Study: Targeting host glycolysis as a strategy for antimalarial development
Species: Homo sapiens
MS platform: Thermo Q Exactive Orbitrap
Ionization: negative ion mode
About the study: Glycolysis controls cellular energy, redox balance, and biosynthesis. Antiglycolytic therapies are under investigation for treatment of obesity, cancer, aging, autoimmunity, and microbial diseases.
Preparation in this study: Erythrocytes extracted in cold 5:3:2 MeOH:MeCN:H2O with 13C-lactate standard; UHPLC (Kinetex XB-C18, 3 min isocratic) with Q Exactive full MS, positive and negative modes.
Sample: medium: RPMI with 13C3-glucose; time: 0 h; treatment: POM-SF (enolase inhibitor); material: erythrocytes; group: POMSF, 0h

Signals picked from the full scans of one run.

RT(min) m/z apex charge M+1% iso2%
0.06 68.013 1.7e6 - - -
0.09 68.013 1.5e6 - - -
0.09 60.016 1.5e6 - - -
0.09 83.024 1.4e6 - - -
0.11 68.013 1.7e6 - - -
0.11 98.023 9.2e5 - - -
0.11 60.018 2.5e4 - - -
0.11 106.917 1.1e4 - - -
0.14 60.016 1.6e6 - - -
0.14 68.013 1.4e6 - - -
0.19 91.029 1.1e5 - - -
0.19 167.056 1.0e4 - - -
0.22 60.016 1.7e6 1 1 -
0.22 104.034 1.9e4 - - -
0.23 85.003 9.5e5 - - -
0.24 83.023 1.4e6 - - -
0.24 75.007 9.0e5 - - -
0.24 60.018 3.5e4 - - -
0.26 68.013 1.6e6 - - -
0.26 74.023 3.0e5 - - -
0.27 183.040 1.0e4 - - -
0.28 237.974 1.2e4 - - -
0.31 98.023 8.1e5 - - -
0.31 136.050 1.1e5 - - -
0.32 60.018 3.1e4 - - -
0.32 142.086 1.1e4 - - -
0.33 83.023 1.1e6 - - -
0.36 242.220 1.0e4 - - -
0.37 147.029 1.2e4 - - -
0.41 68.013 1.7e6 - - -
0.42 136.050 1.2e5 - - -
0.42 60.018 2.9e4 - - -
0.42 237.973 1.3e4 - - -
0.44 143.990 1.0e4 - - -
0.46 83.024 1.2e6 - - -
0.49 225.062 1.1e4 - - -
0.51 68.013 1.6e6 - - -
0.51 85.003 9.6e5 - - -
0.51 75.007 9.5e5 - - -
0.54 83.023 1.6e6 - - -
0.54 188.971 1.0e4 - - -
0.55 60.016 2.0e6 1 1 -
0.55 68.013 1.9e6 - - -
0.55 141.016 9.7e5 - - -
0.55 98.023 9.3e5 - - -
0.55 65.997 3.6e5 - - -
0.55 74.023 3.2e5 - - -
0.55 73.028 1.7e5 - - -
0.55 136.050 1.3e5 - - -
0.55 91.029 1.2e5 - - -
0.55 91.930 1.0e4 - - -
0.55 106.917 1.0e4 - - -
0.56 118.925 2.7e4 - - -
0.56 187.133 1.2e4 - - -
0.56 143.020 1.0e4 - - -
0.60 60.018 2.8e4 - - -
0.64 85.003 8.6e5 - - -
0.68 68.013 1.6e6 - - -
0.68 171.065 1.1e4 - - -
0.69 74.023 2.9e5 - - -
0.75 83.023 1.5e6 - - -
0.76 75.007 8.9e5 - - -
0.76 98.023 8.7e5 - - -
0.76 203.082 1.6e5 1 12 -
0.76 136.050 1.2e5 - - -
0.76 91.029 1.2e5 - - -
0.77 83.023 1.4e6 - - -
0.80 256.995 1.2e4 - - -
0.82 68.013 1.6e6 - - -
0.82 136.050 1.1e5 - - -
0.82 104.034 1.7e4 - - -
0.84 83.023 1.4e6 - - -
0.84 134.046 4.4e4 - - -
0.86 68.013 1.3e6 - - -
0.87 136.050 1.1e5 - - -
0.87 235.978 5.6e4 - - -
0.87 104.034 1.9e4 - - -
0.89 60.018 2.7e4 - - -
0.91 83.023 1.4e6 - - -
0.91 91.029 1.1e5 - - -
0.93 237.091 1.3e4 - - -
0.95 109.022 1.0e4 - - -
0.98 136.050 1.0e5 - - -
0.98 60.018 3.0e4 - - -
0.98 61.019 1.7e4 - - -
0.98 188.971 1.1e4 - - -
0.98 260.104 1.0e4 - - -
0.99 134.046 4.5e4 - - -
1.03 104.033 1.6e4 - - -
1.04 171.065 1.1e4 - - -
1.05 85.003 9.2e5 - - -
1.05 98.023 8.2e5 - - -
1.05 91.029 1.1e5 - - -
1.05 60.018 3.4e4 - - -
1.08 83.023 1.4e6 - - -
1.08 305.069 6.4e5 2 21 -
1.08 115.075 1.7e5 - - -
1.08 633.127 5.0e4 - - -
1.08 306.067 4.7e4 - - -
1.08 376.043 2.7e4 - - -
1.09 68.013 1.6e6 - - -
1.09 96.968 1.0e6 - - -
1.09 611.145 7.8e5 1 24 8
1.09 354.061 4.6e5 1 10 -
1.09 78.957 2.0e5 - - -
1.09 338.067 1.4e5 - - -
1.09 168.027 9.5e4 - - -
1.09 304.061 4.6e4 - - -
1.09 606.074 3.9e4 - - -
1.09 322.071 3.3e4 - - -
1.10 153.867 1.3e5 - - -
1.10 565.048 1.3e5 1 21 -
1.10 211.929 8.0e4 - - -
1.10 210.931 5.8e4 - - -
1.11 134.893 7.2e6 - - -
1.11 60.016 2.9e6 - - -
1.11 136.890 2.4e6 - - -
1.11 197.807 1.4e6 - - -
1.11 195.810 1.0e6 - - -
1.11 135.893 8.0e5 - - -
1.11 259.022 7.9e5 1 11 25
1.11 199.804 6.9e5 - - -
1.11 133.013 6.8e5 - - -
1.11 132.899 3.7e5 - - -
1.11 147.029 3.0e5 - - -
1.11 137.890 2.7e5 - - -
1.11 261.038 2.5e5 - - -
1.11 425.081 2.5e5 1 14 -
1.11 262.032 2.1e5 - - -
1.11 229.011 1.8e5 - - -
1.11 203.067 1.5e5 - - -
1.11 300.049 8.8e4 - - -
1.11 289.033 7.5e4 - - -
1.11 260.089 7.4e4 - - -
1.11 231.018 6.2e4 - - -
1.11 319.043 6.0e4 - - -
1.11 247.093 5.8e4 - - -
1.11 233.078 5.5e4 - - -
1.11 160.060 4.8e4 - - -
1.11 219.062 4.4e4 - - -
1.13 96.968 1.2e7 - - -
1.13 146.045 1.1e7 1 5 -
1.13 132.029 9.7e6 1 4 -
1.13 195.050 9.3e6 1 6 -
1.13 92.926 2.2e6 - - -
1.13 78.957 2.1e6 - - -
1.13 128.034 1.5e6 1 6 -
1.13 94.923 1.4e6 - - -
1.13 70.944 1.4e6 - - -
1.13 135.029 1.2e6 - - -
1.13 165.039 1.1e6 - - -
1.13 191.055 1.1e6 - - -
1.13 165.836 1.1e6 - - -
1.13 163.839 1.1e6 - - -
1.13 177.039 1.1e6 - - -
1.13 140.975 1.1e6 - - -
1.13 142.972 1.1e6 - - -
1.13 72.942 9.3e5 - - -
1.13 87.971 7.1e5 - - -
1.13 290.088 5.9e5 - - -
1.13 162.841 5.8e5 - - -
1.13 160.841 5.7e5 - - -
1.13 162.838 5.2e5 - - -
1.13 164.839 4.8e5 - - -
1.13 171.005 4.7e5 - - -
1.13 318.076 4.1e5 - - -
1.13 167.833 3.5e5 - - -
1.13 149.044 3.3e5 - - -
1.13 102.055 2.7e5 - - -
1.13 115.002 2.5e5 - - -
1.13 326.065 2.2e5 - - -
1.13 347.040 2.0e5 - - -
1.13 99.924 1.9e5 - - -
1.13 166.834 1.7e5 - - -
1.13 193.035 1.7e5 - - -
1.13 196.894 1.6e5 - - -
1.13 267.072 1.6e5 - - -
1.13 209.066 1.4e5 - - -
1.13 250.093 1.3e5 - - -
1.13 272.089 1.0e5 - - -
1.13 167.996 1.0e5 - - -
1.13 168.831 9.5e4 - - -
1.13 255.072 8.3e4 - - -
1.13 171.040 7.9e4 - - -
1.13 110.984 7.7e4 - - -
1.13 189.051 5.2e4 - - -
1.13 201.051 3.9e4 - - -
1.14 89.023 3.6e6 - - -
1.14 154.927 1.1e6 - - -
1.14 104.033 5.3e5 - - -
1.14 204.004 3.5e5 - - -
1.14 156.924 3.5e5 - - -
1.14 189.988 3.4e5 - - -
1.14 200.932 3.0e5 - - -
1.14 206.001 1.4e5 - - -
1.14 191.985 1.2e5 - - -
1.14 140.011 5.5e4 - - -
1.15 96.921 2.4e6 - - -
1.15 150.885 1.5e6 - - -
1.15 152.883 1.5e6 - - -
